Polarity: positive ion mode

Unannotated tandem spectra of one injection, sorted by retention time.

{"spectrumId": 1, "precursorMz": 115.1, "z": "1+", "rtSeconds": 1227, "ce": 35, "moz": [73.9, 82.9, 74.9], "I": [100, 4, 1]}

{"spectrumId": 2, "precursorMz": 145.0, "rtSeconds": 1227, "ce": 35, "moz": [104.0, 102.1, 103.3, 60.0, 100.1, 86.2, 104.9, 126.1], "I": [100, 31, 3, 2, 2, 2, 1, 1]}

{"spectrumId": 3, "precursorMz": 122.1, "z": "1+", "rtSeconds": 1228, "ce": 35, "moz": [104.0, 95.1, 105.1, 94.0, 93.2, 87.1, 55.1], "I": [100, 6, 3, 3, 2, 2, 1]}

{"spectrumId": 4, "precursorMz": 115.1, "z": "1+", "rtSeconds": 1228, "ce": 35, "moz": [74.0, 83.1, 82.3, 81.2], "I": [100, 5, 1, 1]}

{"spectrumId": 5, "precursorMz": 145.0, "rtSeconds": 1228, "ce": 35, "moz": [103.8, 102.1, 100.2, 60.0, 86.1], "I": [100, 27, 2, 2, 1]}

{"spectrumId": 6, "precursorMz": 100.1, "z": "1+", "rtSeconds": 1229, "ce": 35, "moz": [60.0, 58.7, 65.4, 66.7, 64.4, 63.4, 67.6], "I": [100, 35, 3, 3, 2, 1, 1]}

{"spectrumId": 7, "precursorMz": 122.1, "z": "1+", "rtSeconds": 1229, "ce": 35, "moz": [104.1, 95.0, 93.0, 106.1, 94.1, 105.2], "I": [100, 5, 5, 2, 2, 1]}

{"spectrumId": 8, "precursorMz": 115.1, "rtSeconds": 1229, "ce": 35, "moz": [74.0, 82.9, 75.0, 81.5, 78.4], "I": [100, 7, 3, 2, 1]}

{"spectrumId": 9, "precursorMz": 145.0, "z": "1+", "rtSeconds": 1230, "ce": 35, "moz": [103.9, 102.2, 100.2, 60.0, 86.1], "I": [100, 28, 2, 2, 1]}

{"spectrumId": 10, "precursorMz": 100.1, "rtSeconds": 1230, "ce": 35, "moz": [59.9, 59.0, 66.2, 65.3, 64.3, 67.3, 63.5, 62.5], "I": [100, 21, 5, 3, 2, 2, 2, 1]}

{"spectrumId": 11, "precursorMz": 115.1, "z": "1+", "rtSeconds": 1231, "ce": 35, "moz": [73.9, 82.9, 75.1], "I": [100, 3, 1]}

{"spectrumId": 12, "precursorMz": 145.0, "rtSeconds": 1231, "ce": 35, "moz": [103.8, 102.1, 100.1, 60.1, 86.2, 88.1], "I": [100, 28, 2, 2, 2, 1]}

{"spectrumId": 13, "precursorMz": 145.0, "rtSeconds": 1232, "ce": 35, "moz": [103.9, 102.1, 100.2, 60.0, 86.2, 88.2], "I": [100, 26, 2, 2, 1, 1]}

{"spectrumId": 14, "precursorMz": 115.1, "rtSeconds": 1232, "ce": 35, "moz": [74.0, 83.2, 82.6, 78.5, 81.8, 80.4, 79.5, 81.1, 84.2], "I": [100, 8, 3, 3, 2, 2, 2, 2, 2]}

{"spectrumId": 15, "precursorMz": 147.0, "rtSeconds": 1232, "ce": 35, "moz": [105.8, 103.9, 128.2, 86.2, 106.9], "I": [100, 4, 3, 2, 1]}

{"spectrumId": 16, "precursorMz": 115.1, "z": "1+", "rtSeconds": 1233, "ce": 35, "moz": [74.1, 83.1, 82.4, 84.1, 81.3, 80.2, 78.9, 78.0], "I": [100, 9, 4, 4, 4, 3, 3, 2]}

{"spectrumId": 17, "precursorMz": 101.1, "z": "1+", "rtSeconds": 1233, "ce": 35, "moz": [59.9, 58.9, 66.8, 65.8, 64.7, 63.5, 68.0, 62.5], "I": [100, 28, 3, 3, 3, 2, 1, 1]}

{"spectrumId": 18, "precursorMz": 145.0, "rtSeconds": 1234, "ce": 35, "moz": [103.9, 102.1, 103.3, 100.2, 60.1, 86.1, 88.1, 126.2], "I": [100, 30, 4, 2, 2, 1, 1, 1]}

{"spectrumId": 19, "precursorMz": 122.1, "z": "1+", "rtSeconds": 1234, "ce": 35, "moz": [104.0, 92.9, 107.5, 95.0, 82.3, 106.4], "I": [100, 6, 2, 2, 2, 1]}

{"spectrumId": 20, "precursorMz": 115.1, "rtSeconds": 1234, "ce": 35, "moz": [74.0, 83.2, 82.2, 81.0, 78.5], "I": [100, 5, 2, 2, 1]}

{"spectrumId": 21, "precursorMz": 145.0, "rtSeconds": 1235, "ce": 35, "moz": [103.9, 102.1, 100.3, 60.1, 86.2, 88.1], "I": [100, 25, 2, 2, 1, 1]}

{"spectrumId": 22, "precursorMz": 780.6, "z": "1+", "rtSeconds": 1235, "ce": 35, "moz": [497.3, 523.3, 498.3, 524.3, 499.4, 525.4, 737.5, 736.5, 617.5, 720.4, 313.2, 721.4, 638.5], "I": [100, 68, 24, 18, 4, 2, 2, 2, 1, 1, 1, 1, 1]}

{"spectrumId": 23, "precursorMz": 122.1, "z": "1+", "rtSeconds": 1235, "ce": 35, "moz": [104.0, 94.0, 93.1, 55.9, 90.9], "I": [100, 4, 3, 3, 2]}

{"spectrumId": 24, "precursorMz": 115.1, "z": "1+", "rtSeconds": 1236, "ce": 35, "moz": [73.9, 82.9, 75.0], "I": [100, 4, 2]}

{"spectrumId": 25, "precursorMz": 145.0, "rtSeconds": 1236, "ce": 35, "moz": [103.8, 102.1, 100.2, 60.0, 86.1, 104.9, 88.1], "I": [100, 37, 2, 2, 2, 2, 1]}

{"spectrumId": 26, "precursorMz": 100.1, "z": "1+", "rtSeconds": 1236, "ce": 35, "moz": [59.8, 58.8, 66.2, 67.0, 65.1, 63.3], "I": [100, 27, 3, 2, 1, 1]}

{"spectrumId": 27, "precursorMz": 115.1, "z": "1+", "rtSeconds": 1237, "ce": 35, "moz": [74.0, 83.0, 75.0, 81.9, 80.9, 84.0], "I": [100, 5, 2, 2, 1, 1]}

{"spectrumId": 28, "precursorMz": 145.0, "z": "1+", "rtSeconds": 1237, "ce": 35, "moz": [103.9, 102.2, 60.1, 100.2], "I": [100, 23, 2, 2]}

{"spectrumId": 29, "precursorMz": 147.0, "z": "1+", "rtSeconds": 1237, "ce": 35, "moz": [106.0, 104.0, 104.9, 128.1, 86.2, 119.1, 129.1, 106.8], "I": [100, 5, 5, 3, 2, 2, 1, 1]}

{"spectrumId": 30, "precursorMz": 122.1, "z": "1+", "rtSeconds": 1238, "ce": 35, "moz": [104.0, 93.1, 94.1, 105.0, 79.2, 106.2], "I": [100, 8, 5, 3, 2, 1]}

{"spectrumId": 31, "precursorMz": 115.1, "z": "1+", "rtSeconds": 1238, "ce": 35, "moz": [74.0, 83.1], "I": [100, 4]}

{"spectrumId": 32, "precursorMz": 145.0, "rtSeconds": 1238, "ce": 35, "moz": [103.9, 102.1, 100.2, 60.1, 86.2, 126.0], "I": [100, 29, 2, 1, 1, 1]}

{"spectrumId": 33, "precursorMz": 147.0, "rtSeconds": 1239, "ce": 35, "moz": [105.9, 104.0, 128.1, 86.1, 119.0, 107.0], "I": [100, 5, 4, 2, 1, 1]}

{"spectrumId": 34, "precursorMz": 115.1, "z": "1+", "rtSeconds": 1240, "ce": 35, "moz": [73.9, 83.0, 75.0], "I": [100, 3, 3]}

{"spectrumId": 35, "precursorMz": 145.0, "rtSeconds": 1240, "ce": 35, "moz": [104.0, 102.1, 59.9, 104.9, 86.1, 100.2], "I": [100, 28, 2, 2, 1, 1]}

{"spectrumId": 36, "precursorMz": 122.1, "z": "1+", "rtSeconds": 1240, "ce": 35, "moz": [104.0, 93.3, 94.3, 95.0, 91.2, 106.2], "I": [100, 4, 4, 1, 1, 1]}

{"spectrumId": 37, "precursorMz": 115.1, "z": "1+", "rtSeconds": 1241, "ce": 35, "moz": [74.0, 82.9, 80.7, 81.7, 78.4, 83.9], "I": [100, 6, 2, 2, 1, 1]}

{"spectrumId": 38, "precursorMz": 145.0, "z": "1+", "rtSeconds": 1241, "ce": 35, "moz": [104.0, 102.1, 60.0, 103.2, 100.1, 86.0, 88.1, 105.0], "I": [100, 29, 3, 2, 2, 2, 1, 1]}

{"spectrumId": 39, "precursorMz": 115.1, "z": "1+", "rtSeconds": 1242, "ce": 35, "moz": [73.9, 83.2, 82.3, 80.6], "I": [100, 6, 1, 1]}

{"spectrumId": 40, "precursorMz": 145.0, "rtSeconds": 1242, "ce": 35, "moz": [103.8, 102.2, 100.0, 105.1, 59.9, 86.3, 88.1], "I": [100, 28, 3, 2, 2, 2, 1]}

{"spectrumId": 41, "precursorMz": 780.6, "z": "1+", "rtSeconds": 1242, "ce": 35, "moz": [497.3, 523.3, 498.3, 524.3, 525.3, 499.3, 736.5, 617.5, 502.4], "I": [100, 79, 26, 23, 4, 3, 2, 2, 1]}

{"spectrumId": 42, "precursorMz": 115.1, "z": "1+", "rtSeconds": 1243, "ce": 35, "moz": [74.0, 83.0, 81.8, 84.0, 80.6], "I": [100, 5, 2, 2, 2]}

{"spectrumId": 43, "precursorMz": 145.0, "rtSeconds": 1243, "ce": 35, "moz": [103.9, 102.1, 100.1, 60.1, 86.1, 126.2, 88.1], "I": [100, 30, 2, 2, 2, 1, 1]}

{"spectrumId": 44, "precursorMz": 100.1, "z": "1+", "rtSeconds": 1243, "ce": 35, "moz": [60.0, 58.7, 67.1, 66.1, 65.1, 63.9, 62.9, 67.9, 61.6], "I": [100, 36, 6, 5, 5, 4, 2, 2, 1]}

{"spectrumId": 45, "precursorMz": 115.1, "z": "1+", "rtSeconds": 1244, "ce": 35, "moz": [74.0, 83.0, 75.1, 81.9], "I": [100, 4, 3, 1]}

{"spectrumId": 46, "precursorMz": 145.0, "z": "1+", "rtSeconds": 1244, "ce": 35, "moz": [103.9, 102.2, 100.1, 60.1, 101.5, 86.1, 126.1, 88.2], "I": [100, 26, 2, 2, 2, 1, 1, 1]}

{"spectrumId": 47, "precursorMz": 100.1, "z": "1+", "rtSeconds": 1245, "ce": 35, "moz": [59.9, 58.9, 66.3, 65.4, 64.3, 67.0, 63.4, 67.9], "I": [100, 25, 3, 2, 1, 1, 1, 1]}

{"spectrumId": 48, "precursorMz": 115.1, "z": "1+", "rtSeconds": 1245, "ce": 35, "moz": [74.0, 83.0, 81.9, 80.2, 84.1, 81.1, 79.1], "I": [100, 8, 3, 2, 2, 2, 1]}

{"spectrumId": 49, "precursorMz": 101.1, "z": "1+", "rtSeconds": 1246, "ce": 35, "moz": [59.8, 59.0, 65.7, 63.6, 67.1, 64.8], "I": [100, 35, 2, 1, 1, 1]}

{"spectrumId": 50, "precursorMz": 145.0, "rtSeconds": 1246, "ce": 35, "moz": [103.9, 102.1, 100.1, 60.0], "I": [100, 28, 3, 2]}

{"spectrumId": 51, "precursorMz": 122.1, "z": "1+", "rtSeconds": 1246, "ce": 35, "moz": [104.1, 93.1, 106.1, 94.1, 56.0], "I": [100, 5, 3, 2, 1]}

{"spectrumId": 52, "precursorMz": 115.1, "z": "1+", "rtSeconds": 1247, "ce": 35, "moz": [74.0, 83.3, 82.3, 81.2, 80.2, 78.0, 79.0], "I": [100, 9, 2, 2, 2, 1, 1]}

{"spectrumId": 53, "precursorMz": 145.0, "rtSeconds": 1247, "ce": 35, "moz": [103.9, 102.1, 60.1, 100.2, 86.1, 126.2], "I": [100, 28, 3, 2, 2, 1]}

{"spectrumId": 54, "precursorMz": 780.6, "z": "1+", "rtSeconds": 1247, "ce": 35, "moz": [497.3, 523.3, 498.3, 524.3, 736.5, 525.3, 499.3, 720.4, 712.5, 500.3, 520.3, 721.5, 597.5, 600.7, 737.5, 617.5, 518.5, 502.3], "I": [100, 91, 26, 24, 4, 3, 3, 2, 2, 2, 2, 2, 2, 1, 1, 1, 1, 1]}

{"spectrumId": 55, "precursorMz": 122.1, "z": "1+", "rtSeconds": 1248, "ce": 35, "moz": [104.0, 94.0, 101.9], "I": [100, 5, 3]}

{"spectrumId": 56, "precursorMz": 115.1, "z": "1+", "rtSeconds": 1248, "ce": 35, "moz": [73.9, 83.1], "I": [100, 4]}

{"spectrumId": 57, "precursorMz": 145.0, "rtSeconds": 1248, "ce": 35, "moz": [103.9, 102.1, 100.1, 60.0, 86.2], "I": [100, 26, 2, 2, 1]}

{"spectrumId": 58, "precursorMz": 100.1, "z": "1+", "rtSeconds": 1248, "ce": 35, "moz": [59.9, 58.9, 66.3, 67.3, 65.3, 64.4, 63.3, 62.3], "I": [100, 31, 7, 4, 4, 3, 3, 1]}

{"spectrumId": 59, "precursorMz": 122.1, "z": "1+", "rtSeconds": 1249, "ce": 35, "moz": [104.1, 93.3, 105.2, 94.1, 111.8, 88.1, 107.2], "I": [100, 6, 4, 4, 3, 2, 1]}

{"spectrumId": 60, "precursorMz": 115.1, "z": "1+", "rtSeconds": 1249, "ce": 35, "moz": [74.0, 83.3, 82.3, 80.2, 81.3, 78.9, 77.9], "I": [100, 11, 3, 2, 2, 2, 1]}

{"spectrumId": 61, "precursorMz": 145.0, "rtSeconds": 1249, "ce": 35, "moz": [103.9, 102.2, 100.1, 60.0, 86.1], "I": [100, 26, 2, 2, 1]}

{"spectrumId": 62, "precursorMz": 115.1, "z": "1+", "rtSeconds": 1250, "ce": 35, "moz": [73.9, 83.0, 82.3, 81.3], "I": [100, 4, 1, 1]}

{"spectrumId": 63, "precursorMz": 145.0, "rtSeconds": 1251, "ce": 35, "moz": [103.9, 102.1, 100.1, 60.0, 86.2], "I": [100, 28, 2, 2, 1]}

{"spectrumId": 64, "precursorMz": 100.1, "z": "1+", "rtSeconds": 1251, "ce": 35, "moz": [59.9, 58.8, 66.4, 65.7, 64.3, 65.0, 63.3, 67.3, 62.5], "I": [100, 28, 2, 2, 2, 2, 2, 1, 1]}

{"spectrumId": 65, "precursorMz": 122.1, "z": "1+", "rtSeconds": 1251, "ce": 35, "moz": [104.1, 105.2, 94.2, 117.1], "I": [100, 9, 8, 5]}

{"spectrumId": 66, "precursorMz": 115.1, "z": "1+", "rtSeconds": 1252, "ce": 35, "moz": [73.9, 83.1, 75.0], "I": [100, 3, 2]}

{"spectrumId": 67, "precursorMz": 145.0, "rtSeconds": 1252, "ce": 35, "moz": [103.9, 102.2, 60.1, 100.2], "I": [100, 27, 2, 2]}

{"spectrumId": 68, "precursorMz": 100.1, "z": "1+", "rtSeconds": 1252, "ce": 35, "moz": [60.0, 58.9, 65.0, 66.1, 67.0, 63.9, 67.8, 62.8], "I": [100, 30, 6, 6, 5, 3, 3, 3]}

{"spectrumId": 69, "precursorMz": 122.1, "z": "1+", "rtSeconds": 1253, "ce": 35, "moz": [104.0, 62.0, 93.9, 81.9, 93.0, 102.2], "I": [100, 7, 4, 1, 1, 1]}

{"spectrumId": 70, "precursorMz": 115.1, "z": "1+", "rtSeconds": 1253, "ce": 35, "moz": [73.9, 83.2], "I": [100, 4]}

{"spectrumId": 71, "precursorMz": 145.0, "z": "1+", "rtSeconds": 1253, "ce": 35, "moz": [103.8, 102.1, 100.1, 88.1, 60.1, 104.9, 145.1, 86.2, 126.0], "I": [100, 33, 2, 2, 2, 1, 1, 1, 1]}

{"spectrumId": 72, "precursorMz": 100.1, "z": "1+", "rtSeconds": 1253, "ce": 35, "moz": [59.9, 58.8, 66.1, 66.7, 67.4, 63.9, 64.9, 65.5, 62.3, 68.1], "I": [100, 24, 5, 4, 3, 3, 3, 2, 1, 1]}

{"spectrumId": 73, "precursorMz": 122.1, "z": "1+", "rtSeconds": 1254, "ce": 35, "moz": [104.1, 93.1, 94.2, 106.4], "I": [100, 4, 2, 2]}

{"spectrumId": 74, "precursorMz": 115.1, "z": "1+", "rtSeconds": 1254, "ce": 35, "moz": [74.1, 83.2, 82.3, 81.3, 80.2, 84.1, 79.0, 78.0, 75.6], "I": [100, 8, 4, 4, 3, 2, 2, 2, 1]}
